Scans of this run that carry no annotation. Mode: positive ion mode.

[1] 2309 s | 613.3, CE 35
(217.1, 5.2)
(233.0, 2.2)
(235.2, 11.8)
(252.3, 1.6)
(253.1, 15.9)
(270.8, 8.4)
(275.2, 1.4)
(289.1, 100.0)
(305.4, 4.0)
(315.2, 2.1)
(319.3, 2.8)
(330.2, 1.9)
(349.1, 1.7)
(351.2, 3.6)
(373.8, 1.6)
(379.3, 2.6)
(381.1, 2.1)
(398.9, 2.9)
(415.1, 2.7)
(421.4, 1.7)
(423.2, 5.2)
(433.3, 5.6)
(443.2, 1.9)
(447.8, 3.7)
(450.8, 26.3)
(451.5, 3.9)
(473.3, 3.8)
(483.2, 5.1)
(490.0, 2.7)
(536.1, 7.7)
(551.3, 3.0)
(553.2, 2.9)
(576.8, 3.1)
(589.9, 1.9)
(594.7, 6.5)
(595.4, 5.6)

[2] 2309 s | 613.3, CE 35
(195.3, 4.1)
(209.0, 7.1)
(219.1, 7.1)
(244.7, 2.1)
(253.0, 1.8)
(290.0, 5.7)
(307.5, 2.1)
(308.9, 5.1)
(316.8, 2.7)
(319.8, 3.6)
(358.5, 12.2)
(377.2, 9.0)
(386.7, 16.4)
(410.1, 2.6)
(442.8, 6.5)
(452.0, 4.2)
(456.3, 4.5)
(485.3, 11.1)
(492.0, 3.2)
(504.4, 18.5)
(513.3, 2.5)
(550.1, 11.5)
(558.2, 7.4)
(570.5, 6.3)
(578.5, 7.2)
(588.8, 5.9)
(596.2, 100.0)
(596.9, 14.8)

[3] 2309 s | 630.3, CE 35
(182.4, 5.9)
(200.7, 2.6)
(235.0, 2.4)
(253.0, 5.9)
(261.2, 2.4)
(271.0, 2.3)
(278.9, 1.9)
(288.8, 23.6)
(289.5, 7.9)
(309.3, 4.6)
(328.2, 2.6)
(340.2, 8.7)
(344.4, 3.6)
(349.2, 2.5)
(362.2, 6.8)
(426.2, 3.2)
(441.4, 6.4)
(449.2, 3.7)
(450.2, 11.7)
(450.9, 21.3)
(452.6, 4.4)
(455.0, 6.0)
(458.1, 2.7)
(470.1, 2.7)
(478.8, 6.8)
(482.8, 3.2)
(497.6, 2.4)
(534.3, 2.9)
(559.4, 1.9)
(594.0, 2.0)
(600.0, 3.3)
(607.9, 4.8)
(612.4, 100.0)
(613.4, 22.5)
(618.4, 15.2)
(621.2, 5.3)

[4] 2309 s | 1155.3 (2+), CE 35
(343.3, 16.0)
(409.3, 38.0)
(450.3, 33.8)
(451.2, 43.6)
(517.4, 40.3)
(533.5, 16.5)
(539.7, 18.2)
(558.2, 27.0)
(559.1, 29.1)
(560.0, 14.9)
(573.0, 18.0)
(577.0, 100.0)
(578.3, 23.8)
(579.1, 15.3)
(589.3, 47.5)
(679.3, 34.7)
(695.5, 62.9)
(697.2, 29.0)
(715.0, 26.7)
(848.3, 21.0)
(849.0, 16.9)
(858.9, 16.0)
(860.2, 31.7)
(863.2, 24.5)
(866.2, 89.2)
(867.1, 39.0)
(966.3, 21.1)
(968.3, 22.4)
(984.3, 54.2)
(985.4, 23.6)
(1002.2, 31.0)
(1003.2, 38.2)
(1136.0, 34.5)
(1567.6, 15.6)
(1730.2, 15.9)
(1893.7, 16.2)

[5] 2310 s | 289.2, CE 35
(135.0, 1.0)
(229.1, 1.1)
(235.1, 10.5)
(253.0, 100.0)
(261.1, 1.9)
(271.0, 48.9)

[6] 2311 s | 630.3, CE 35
(182.0, 1.5)
(207.2, 1.2)
(215.9, 3.5)
(228.2, 4.0)
(245.4, 1.7)
(251.2, 2.7)
(261.3, 10.2)
(269.2, 1.0)
(271.0, 4.7)
(288.0, 4.7)
(289.0, 24.2)
(334.3, 5.6)
(356.4, 7.9)
(362.2, 8.5)
(415.3, 6.2)
(449.0, 1.3)
(450.7, 18.1)
(452.4, 11.9)
(458.4, 1.1)
(467.7, 2.3)
(483.3, 1.3)
(501.6, 4.6)
(511.2, 1.4)
(527.2, 1.4)
(593.4, 14.1)
(606.3, 5.6)
(609.1, 3.1)
(612.1, 45.4)
(612.8, 100.0)
(618.0, 3.5)
(621.2, 1.3)

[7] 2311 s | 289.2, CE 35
(135.0, 1.2)
(229.1, 1.5)
(235.1, 9.9)
(253.0, 100.0)
(261.1, 1.9)
(271.0, 51.5)

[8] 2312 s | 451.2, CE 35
(134.9, 1.8)
(203.0, 2.0)
(229.2, 3.9)
(236.1, 2.0)
(259.3, 3.5)
(270.9, 1.2)
(282.9, 1.4)
(287.9, 4.2)
(289.0, 100.0)
(290.0, 3.3)
(298.9, 15.6)
(300.3, 2.4)
(319.3, 1.1)
(325.0, 5.9)
(335.6, 3.6)
(343.1, 1.1)
(360.6, 9.1)
(362.0, 1.3)
(363.4, 3.9)
(364.7, 4.4)
(367.6, 2.4)
(370.3, 2.8)
(395.0, 3.0)
(398.4, 2.6)
(414.9, 2.8)
(415.5, 1.3)
(417.3, 3.5)
(421.3, 1.0)
(433.2, 18.6)
(433.9, 1.1)
(442.2, 11.4)

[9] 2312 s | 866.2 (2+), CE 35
(247.2, 18.6)
(287.1, 8.2)
(289.0, 16.1)
(291.1, 9.0)
(409.3, 33.3)
(425.0, 12.3)
(437.2, 14.5)
(451.3, 9.6)
(535.3, 10.7)
(571.3, 9.6)
(577.1, 100.0)
(578.1, 32.4)
(579.1, 73.0)
(589.3, 15.1)
(645.5, 20.4)
(697.4, 15.5)
(700.8, 12.2)
(714.6, 8.9)
(715.4, 18.4)
(721.7, 15.4)
(741.3, 11.8)
(781.2, 11.3)
(782.5, 12.4)
(790.4, 60.8)
(848.1, 24.4)
(849.1, 14.8)
(1152.9, 20.3)
(1153.9, 34.4)
(1155.2, 34.2)
(1156.1, 17.5)
(1261.3, 8.4)
(1441.2, 21.7)
(1442.0, 23.2)
(1443.1, 44.1)
(1444.1, 62.6)
(1485.1, 9.4)

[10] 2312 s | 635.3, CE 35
(311.2, 3.8)
(411.2, 22.3)
(455.2, 2.6)
(473.2, 100.0)
(474.3, 1.7)
(515.2, 1.3)

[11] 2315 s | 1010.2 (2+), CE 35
(315.0, 5.1)
(343.9, 15.6)
(407.2, 46.2)
(409.1, 12.1)
(424.9, 19.6)
(575.2, 4.0)
(576.9, 100.0)
(579.0, 37.4)
(658.2, 11.9)
(678.9, 4.7)
(684.4, 17.3)
(695.3, 3.7)
(704.7, 15.8)
(721.5, 27.7)
(723.9, 4.4)
(820.8, 22.3)
(822.9, 38.9)
(865.4, 6.9)
(909.2, 4.7)
(926.2, 14.9)
(934.1, 16.6)
(992.3, 15.4)
(1011.8, 10.5)
(1043.2, 9.4)
(1077.0, 35.2)
(1155.1, 49.5)
(1255.2, 13.5)
(1289.5, 17.5)
(1424.9, 9.5)
(1440.9, 43.5)
(1442.7, 45.5)
(1443.4, 8.9)
(1579.5, 9.5)
(1728.6, 57.1)
(1730.2, 16.5)
(1731.0, 84.9)

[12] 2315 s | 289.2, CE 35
(127.0, 1.4)
(134.9, 2.0)
(162.8, 1.2)
(229.2, 1.3)
(235.0, 9.4)
(253.0, 100.0)
(261.0, 2.4)
(270.9, 45.0)

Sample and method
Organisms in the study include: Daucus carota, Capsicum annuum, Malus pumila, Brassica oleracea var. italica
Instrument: LTQ-FT (Thermo Fisher Scientific)
Sample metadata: isolate: KDRI2022_SE62_KP001; tissue: fruit; organism: Malus pumila
Data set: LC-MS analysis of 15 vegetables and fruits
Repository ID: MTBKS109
